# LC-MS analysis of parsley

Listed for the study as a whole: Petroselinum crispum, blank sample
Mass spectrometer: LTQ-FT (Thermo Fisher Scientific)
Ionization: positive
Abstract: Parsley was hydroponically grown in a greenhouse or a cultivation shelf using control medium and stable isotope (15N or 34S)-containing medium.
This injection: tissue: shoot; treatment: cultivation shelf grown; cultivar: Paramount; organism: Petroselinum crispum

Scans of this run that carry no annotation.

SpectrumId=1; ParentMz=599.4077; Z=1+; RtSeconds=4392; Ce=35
mz|abundance
221.0575|106
222.2283|73
442.3355|57
490.3596|52
507.4023|228
508.4399|999
509.4902|206
564.5914|81
582.4597|598
583.5969|135
//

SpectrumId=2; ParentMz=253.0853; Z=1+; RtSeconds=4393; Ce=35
mz|abundance
128.9395|175
150.9375|999
152.1495|56
179.1129|31
185.1646|31
209.9803|21
225.1019|115
235.0969|25
238.1482|189
239.0276|28
//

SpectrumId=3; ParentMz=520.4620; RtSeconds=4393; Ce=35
mz|abundance
272.1907|480
356.3362|368
395.7048|247
436.2186|295
476.3677|320
484.4631|429
488.3231|263
492.6627|247
502.3442|999
503.4235|930
//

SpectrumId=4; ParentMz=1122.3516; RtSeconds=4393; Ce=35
mz|abundance
519.2525|250
878.1036|108
879.0634|119
890.0740|282
990.1436|999
991.2358|182
1060.6772|84
1076.1993|74
1104.0151|203
1110.0442|84
//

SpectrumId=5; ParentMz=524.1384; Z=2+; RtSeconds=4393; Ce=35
mz|abundance
398.1932|999
398.8196|225
406.6070|20
418.2604|40
//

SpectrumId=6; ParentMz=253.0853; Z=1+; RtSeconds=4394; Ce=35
mz|abundance
102.9697|22
129.0069|113
151.0477|999
151.8412|40
167.1000|34
179.2211|29
185.1345|30
197.2140|52
225.2374|50
238.1334|156
//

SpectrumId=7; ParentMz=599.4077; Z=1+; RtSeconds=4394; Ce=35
mz|abundance
221.1490|119
222.1337|85
378.3535|68
442.4131|83
507.6107|313
508.4596|999
509.4436|181
564.5386|102
582.5130|661
583.6138|161
//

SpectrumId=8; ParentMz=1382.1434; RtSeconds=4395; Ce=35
mz|abundance
731.5062|968
1069.1752|999
1255.6571|627
1276.8107|449
1297.3358|126
1363.6501|636
//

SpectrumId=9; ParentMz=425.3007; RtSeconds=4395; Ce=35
mz|abundance
197.1204|81
253.1419|170
298.9321|118
365.3947|164
367.2892|223
379.2465|190
384.1696|149
389.1688|100
407.2103|999
408.2587|127
//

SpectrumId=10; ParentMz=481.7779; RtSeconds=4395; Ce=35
mz|abundance
253.1876|399
272.7791|112
355.0582|189
381.2177|162
391.3329|171
421.3941|186
437.3716|183
463.3162|999
464.4824|388
472.1860|112
//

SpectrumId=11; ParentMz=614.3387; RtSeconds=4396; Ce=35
mz|abundance
253.2848|327
344.2256|221
361.2488|232
362.1135|359
415.2548|183
568.2842|227
584.9709|170
595.3945|696
596.2278|999
596.9212|375
//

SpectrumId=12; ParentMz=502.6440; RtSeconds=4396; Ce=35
mz|abundance
376.2914|242
427.3575|241
446.5219|237
457.4170|287
458.2589|251
461.4815|250
466.1946|283
484.2718|999
485.3448|460
494.2652|247
//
